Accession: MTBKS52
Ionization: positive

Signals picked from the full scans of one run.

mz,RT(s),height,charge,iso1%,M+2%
112.019,238,1.3e1,-,-,-
158.962,239,4.2e1,-,-,-
113.966,239,5.5e1,-,-,-
193.162,239,1.8e1,-,-,-
577.164,240,1.2e1,-,-,-
355.066,240,5.5e1,-,-,-
158.965,240,5.1e1,-,-,-
830.328,241,2.2e1,-,-,-
111.020,242,2.5e1,-,-,-
373.104,242,4.1e1,-,-,-
592.249,242,2.5e1,-,-,-
182.985,242,1.9e1,-,-,-
185.993,242,1.1e1,-,-,-
127.079,243,3.5e1,-,-,-
273.117,243,1.5e1,-,-,-
365.138,243,8.7e0,-,-,-
587.139,244,5.4e1,-,-,-
957.142,244,5.0e1,-,-,-
433.115,244,6.1e1,-,-,-
503.200,245,3.6e1,-,-,-
1021.327,245,2.4e1,-,-,-
581.160,246,5.9e1,-,-,-
293.067,246,5.8e1,-,-,-
613.161,246,3.6e1,-,-,-
895.281,246,1.8e1,-,-,-
436.015,246,5.1e1,-,-,-
877.245,246,3.6e1,-,-,-
377.033,246,2.4e1,-,-,-
937.302,247,3.6e1,-,-,-
158.963,248,3.6e1,-,-,-
169.054,248,3.1e1,-,-,-
465.113,248,2.5e1,-,-,-
959.156,248,1.3e1,-,-,-
642.269,248,1.1e1,-,-,-
1181.234,249,1.1e1,-,-,-
619.071,249,6.0e1,-,-,-
956.137,249,4.9e1,-,-,-
1185.224,250,5.5e1,-,-,-
592.620,250,5.3e1,-,-,-
565.394,250,3.7e1,-,-,-
1153.276,250,2.4e1,-,-,-
584.123,250,2.1e1,-,-,-
593.615,250,1.9e1,-,-,-
330.557,250,3.0e1,-,-,-
1167.271,250,2.4e1,-,-,-
664.072,251,5.0e1,-,-,-
665.085,251,3.1e1,-,-,-
1521.257,251,9.1e0,-,-,-
199.062,252,4.4e1,-,-,-
177.116,252,2.3e1,-,-,-
503.175,252,1.1e1,-,-,-
758.198,253,2.8e1,-,-,-
177.058,253,3.5e1,-,-,-
102.094,253,2.2e1,-,-,-
128.953,254,2.6e1,-,-,-
369.126,254,1.4e1,-,-,-
593.146,254,4.2e1,-,-,-
158.967,255,5.5e1,-,-,-
581.145,255,3.2e1,-,-,-
592.258,255,3.0e1,-,-,-
201.016,255,1.3e1,-,-,-
168.069,255,4.5e1,-,-,-
340.074,255,2.8e1,-,-,-
112.016,255,1.4e1,-,-,-
127.041,255,8.4e0,-,-,-
594.647,257,3.5e1,-,-,-
558.264,257,9.1e0,-,-,-
533.172,257,4.2e1,-,-,-
738.075,257,1.7e1,-,-,-
1227.271,258,3.8e1,-,-,-
1839.379,258,2.2e1,-,-,-
945.647,258,2.0e1,-,-,-
487.042,258,1.0e1,-,-,-
529.052,258,3.5e1,-,-,-
618.140,258,2.1e1,-,-,-
327.044,258,8.1e0,-,-,-
918.382,259,2.6e1,-,-,-
578.154,259,2.1e1,-,-,-
577.159,260,5.9e1,-,-,-
787.220,260,3.1e1,-,-,-
594.150,260,3.2e1,-,-,-
112.018,260,1.9e1,-,-,-
128.956,261,3.8e1,-,-,-
102.095,261,2.3e1,-,-,-
151.042,261,1.7e1,-,-,-
110.022,261,1.2e1,-,-,-
100.511,261,8.1e0,-,-,-
155.001,261,3.8e1,-,-,-
111.021,261,3.4e1,-,-,-
158.969,262,5.0e1,-,-,-
579.176,262,4.6e1,-,-,-
115.969,262,1.7e1,-,-,-
239.130,262,1.9e1,-,-,-
520.339,263,3.8e1,-,-,-
1566.301,263,3.7e1,1,119,-
771.210,264,6.1e1,1,43,-
1545.401,264,3.2e1,-,-,-
143.112,264,3.2e1,-,-,-
376.088,264,2.4e1,-,-,-
787.653,264,1.8e1,-,-,-
1574.425,265,5.6e1,1,71,-
627.621,265,5.5e1,-,-,-
1249.356,265,5.0e1,-,-,-
1464.300,265,4.6e1,-,-,-
801.194,265,5.8e1,-,-,-
785.197,265,5.4e1,-,-,-
803.192,265,2.3e1,-,-,-
1467.291,265,2.3e1,-,-,-
841.127,266,5.4e1,-,-,-
840.123,266,4.4e1,-,-,-
1465.284,266,4.9e1,-,-,-
663.143,266,4.6e1,-,-,-
680.091,266,3.6e1,-,-,-
802.209,266,3.2e1,-,-,-
768.090,266,1.9e1,-,-,-
302.209,266,1.3e1,-,-,-
113.967,267,5.0e1,-,-,-
623.172,267,3.0e1,-,-,-
433.121,267,2.1e1,-,-,-
110.018,267,1.2e1,-,-,-
177.057,267,1.1e1,-,-,-
600.276,268,2.9e1,-,-,-
248.980,268,2.2e1,-,-,-
612.172,269,3.1e1,-,-,-
185.993,269,1.5e1,-,-,-
127.042,270,2.3e1,-,-,-
102.093,270,2.7e1,-,-,-
186.964,270,2.4e1,-,-,-
374.235,271,3.8e1,-,-,-
112.017,271,1.9e1,-,-,-
538.222,271,1.3e1,-,-,-
112.019,271,1.4e1,-,-,-
597.173,273,4.1e1,-,-,-
564.353,273,3.6e1,-,-,-
280.175,273,3.0e1,-,-,-
309.069,273,2.0e1,-,-,-
173.130,273,1.3e1,-,-,-
637.181,273,3.1e1,-,-,-
182.988,273,2.1e1,-,-,-
497.215,274,1.8e1,-,-,-
115.967,274,1.4e1,-,-,-
481.214,274,1.0e1,-,-,-
817.221,274,9.1e0,-,-,-
130.970,275,3.9e1,-,-,-
128.957,275,3.2e1,-,-,-
155.000,275,3.2e1,-,-,-
451.156,275,9.8e0,-,-,-
759.197,275,5.2e1,-,-,-
610.182,275,2.9e1,-,-,-
235.181,275,1.6e1,-,-,-
110.021,276,1.4e1,-,-,-
142.961,276,8.2e0,-,-,-
461.763,276,6.1e1,-,-,-
158.966,276,6.0e1,-,-,-
100.512,276,1.1e1,-,-,-
462.272,277,3.2e1,-,-,-
163.137,277,6.1e1,-,-,-
607.167,277,4.6e1,-,-,-
379.111,277,2.6e1,-,-,-
356.236,278,4.3e1,-,-,-
107.072,278,2.2e1,-,-,-
756.313,278,3.4e1,-,-,-
565.161,278,3.1e1,-,-,-
590.112,278,2.3e1,-,-,-
554.224,279,3.4e1,-,-,-
591.113,279,2.5e1,-,-,-
175.073,279,1.6e1,-,-,-
543.190,279,5.2e1,-,-,-
578.181,279,2.9e1,-,-,-
345.146,279,1.0e1,-,-,-
560.172,280,2.2e1,-,-,-
789.215,281,4.8e1,-,-,-
578.165,281,3.9e1,-,-,-
344.261,281,3.0e1,-,-,-
522.214,281,2.1e1,-,-,-
229.985,281,1.3e1,-,-,-
127.041,281,9.1e0,-,-,-
148.053,282,1.9e1,-,-,-
576.142,282,1.9e1,-,-,-
115.969,282,1.0e1,-,-,-
375.006,282,1.6e1,-,-,-
558.177,283,3.3e1,-,-,-
359.156,283,1.0e1,-,-,-
856.468,284,3.7e1,-,-,-
448.103,284,3.4e1,-,-,-
735.906,284,2.4e1,2,79,-
186.959,284,2.2e1,-,-,-
856.491,285,4.4e1,-,-,-
433.012,285,1.6e1,-,-,-
571.322,285,1.5e1,3,133,-
177.055,285,1.3e1,-,-,-
756.326,285,4.2e1,-,-,-
287.062,285,2.9e1,-,-,-
678.844,286,2.5e1,-,-,-
155.003,287,3.1e1,-,-,-
130.972,287,2.9e1,-,-,-
111.983,287,1.7e1,-,-,-
115.965,287,1.6e1,-,-,-
110.018,287,1.4e1,-,-,-
100.508,287,1.1e1,-,-,-
513.152,287,8.1e0,-,-,-
154.999,288,2.9e1,-,-,-
185.988,288,1.7e1,-,-,-
169.978,288,1.5e1,-,-,-
376.111,288,1.3e1,-,-,-
112.017,289,2.0e1,-,-,-
110.023,289,1.6e1,-,-,-
428.079,290,3.7e1,-,-,-
1655.352,290,3.6e1,-,-,-
678.094,291,4.6e1,-,-,-
815.189,291,3.7e1,-,-,-
1625.351,291,2.8e1,-,-,-
812.668,291,2.8e1,-,-,-
816.226,291,1.8e1,-,-,-
805.016,291,3.5e1,-,-,-
817.218,291,1.9e1,-,-,-
795.122,292,5.6e1,-,-,-
775.423,292,2.8e1,-,-,-
1597.345,292,2.3e1,-,-,-
771.889,292,4.3e1,-,-,-
783.166,292,3.4e1,-,-,-
813.174,292,3.0e1,-,-,-
649.087,292,2.5e1,-,-,-
817.208,292,1.2e1,-,-,-
211.133,293,2.7e1,-,-,-
414.064,293,2.4e1,-,-,-
793.206,293,5.1e1,-,-,-
785.194,293,4.3e1,-,-,-
788.201,293,1.4e1,-,-,-
671.406,294,1.5e1,-,-,-
102.093,294,2.4e1,-,-,-
111.987,295,1.2e1,-,-,-
319.043,296,2.1e1,-,-,-
469.054,296,1.9e1,-,-,-
321.066,296,5.1e1,-,-,-
625.171,296,3.2e1,-,-,-
366.211,296,2.6e1,-,-,-
201.008,296,2.0e1,-,-,-
791.188,296,1.5e1,-,-,-
225.078,297,5.9e1,-,-,-
320.042,297,9.1e0,-,-,-
581.158,297,6.2e1,-,-,-
578.160,297,5.3e1,-,-,-
607.168,297,2.9e1,-,-,-
114.976,297,8.1e0,-,-,-
580.178,298,3.1e1,-,-,-
273.172,298,2.6e1,-,-,-
788.208,298,1.4e1,-,-,-
624.282,298,6.1e1,1,47,-
330.179,298,3.3e1,-,-,-
495.139,299,4.6e1,-,-,-
177.062,299,3.0e1,-,-,-
185.990,299,1.1e1,-,-,-
128.957,299,4.5e1,-,-,-
690.211,299,4.3e1,1,45,-
976.306,299,4.1e1,-,-,-
169.977,299,1.4e1,-,-,-
449.102,299,1.2e1,-,-,-
596.178,300,6.0e1,-,-,-
700.189,300,5.4e1,-,-,-
130.971,300,4.4e1,-,-,-
595.288,300,2.7e1,-,-,-
112.018,300,1.9e1,-,-,-
757.218,300,1.6e1,-,-,-
111.982,300,1.6e1,-,-,-
110.022,300,1.4e1,-,-,-
711.278,301,2.0e1,-,-,-
565.148,302,3.0e1,-,-,-
511.238,302,2.2e1,-,-,-
734.136,302,2.7e1,-,-,-
661.170,302,1.6e1,-,-,-
733.128,302,1.0e1,-,-,-
331.087,303,6.2e1,-,-,-
596.291,303,3.8e1,-,-,-
701.186,303,3.0e1,-,-,-
799.961,303,1.0e1,-,-,-
102.096,303,3.0e1,-,-,-
115.965,303,1.9e1,-,-,-
131.090,304,2.4e1,-,-,-
561.167,304,2.0e1,-,-,-
706.325,304,1.0e1,-,-,-
521.210,304,8.1e0,-,-,-
236.171,304,8.1e0,-,-,-
757.250,304,8.1e0,-,-,-
706.315,305,1.5e1,-,-,-
581.163,305,1.5e1,-,-,-
659.307,305,1.3e1,-,-,-
110.020,305,1.3e1,-,-,-
127.042,306,4.3e1,-,-,-
143.969,306,1.3e1,-,-,-
478.118,306,5.9e1,-,-,-
289.101,306,5.4e1,-,-,-
163.068,306,4.3e1,-,-,-
128.955,306,4.0e1,-,-,-
177.060,306,2.8e1,-,-,-
448.184,306,2.7e1,-,-,-
102.092,306,2.4e1,-,-,-
100.510,306,8.1e0,-,-,-
351.080,307,5.0e1,-,-,-
201.009,307,2.0e1,-,-,-
378.241,307,1.7e1,-,-,-
139.986,307,1.2e1,-,-,-
182.988,307,2.3e1,-,-,-
569.193,308,6.0e1,-,-,-
191.150,308,3.3e1,-,-,-
110.023,308,2.1e1,-,-,-
130.968,309,4.1e1,-,-,-
771.707,310,2.2e1,-,-,-
609.168,310,1.0e1,-,-,-
809.182,310,1.2e1,-,-,-
111.021,311,4.5e1,-,-,-
451.140,311,1.7e1,-,-,-
331.159,311,1.6e1,-,-,-
656.181,311,2.0e1,-,-,-
477.280,312,5.1e1,-,-,-
112.018,312,2.0e1,-,-,-
100.511,312,1.1e1,-,-,-
539.270,312,9.1e0,-,-,-
155.002,312,3.8e1,-,-,-
357.139,313,5.6e1,-,-,-
817.223,313,1.8e1,-,-,-
801.229,313,4.7e1,-,-,-
509.145,313,3.4e1,-,-,-
786.228,313,1.6e1,-,-,-
550.237,314,4.9e1,-,-,-
778.269,314,4.0e1,-,-,-
351.076,314,3.7e1,-,-,-
449.114,314,2.8e1,-,-,-
383.153,314,1.8e1,-,-,-
745.237,314,1.7e1,-,-,-
355.095,314,3.9e1,-,-,-
743.253,314,3.1e1,-,-,-
123.046,314,2.9e1,-,-,-
401.160,315,4.2e1,-,-,-
169.979,315,1.3e1,-,-,-
891.177,316,3.4e1,-,-,-
201.014,316,2.5e1,-,-,-
787.199,316,2.5e1,-,-,-
142.962,316,1.0e1,-,-,-
534.263,317,2.7e1,-,-,-
1530.289,317,5.6e1,-,-,-
1241.382,317,4.1e1,-,-,-
1533.332,317,2.9e1,-,-,-
636.036,317,1.9e1,-,-,-
1243.411,317,1.6e1,-,-,-
1751.406,317,1.3e1,-,-,-
592.058,318,5.5e1,-,-,-
1477.387,318,3.7e1,-,-,-
330.076,318,2.6e1,-,-,-
713.228,318,1.8e1,-,-,-
1531.311,318,6.2e1,-,-,-
757.193,318,5.7e1,-,-,-
525.125,318,4.3e1,-,-,-
758.207,319,2.1e1,-,-,-
111.987,319,1.4e1,-,-,-
115.966,320,1.0e1,-,-,-
469.047,320,4.1e1,-,-,-
805.258,320,1.8e1,-,-,-
191.144,320,1.5e1,-,-,-
211.097,320,1.5e1,-,-,-
515.149,321,5.0e1,-,-,-
130.972,321,3.5e1,-,-,-
149.136,322,4.5e1,-,-,-
742.230,322,1.0e1,-,-,-
859.183,323,2.0e1,-,-,-
209.081,324,1.4e1,-,-,-
114.973,324,1.0e1,-,-,-
110.022,324,1.6e1,-,-,-
191.148,324,1.6e1,-,-,-
595.178,324,1.4e1,-,-,-
450.116,324,1.3e1,-,-,-
347.083,325,2.5e1,-,-,-
867.263,325,1.6e1,-,-,-
130.970,325,3.7e1,-,-,-
602.848,325,1.1e1,-,-,-
207.070,326,1.2e1,-,-,-
775.207,326,2.6e1,-,-,-
112.968,326,1.0e1,-,-,-
149.027,327,2.0e1,-,-,-
185.988,327,2.0e1,-,-,-
112.021,327,1.9e1,-,-,-
685.178,327,1.4e1,-,-,-
142.967,327,1.2e1,-,-,-
139.994,327,8.2e0,-,-,-
757.204,328,1.0e1,-,-,-
128.956,329,4.9e1,-,-,-
201.015,329,2.8e1,-,-,-
175.152,329,5.9e1,-,-,-
197.157,330,1.7e1,-,-,-
100.511,330,1.4e1,-,-,-
788.172,331,1.5e1,-,-,-
491.127,331,4.5e1,-,-,-
756.241,331,2.8e1,-,-,-
285.176,331,1.2e1,-,-,-
760.214,332,4.6e1,-,-,-
791.149,332,3.2e1,-,-,-
762.224,332,2.8e1,-,-,-
715.202,332,4.4e1,-,-,-
772.205,332,2.2e1,-,-,-
177.058,332,2.1e1,-,-,-
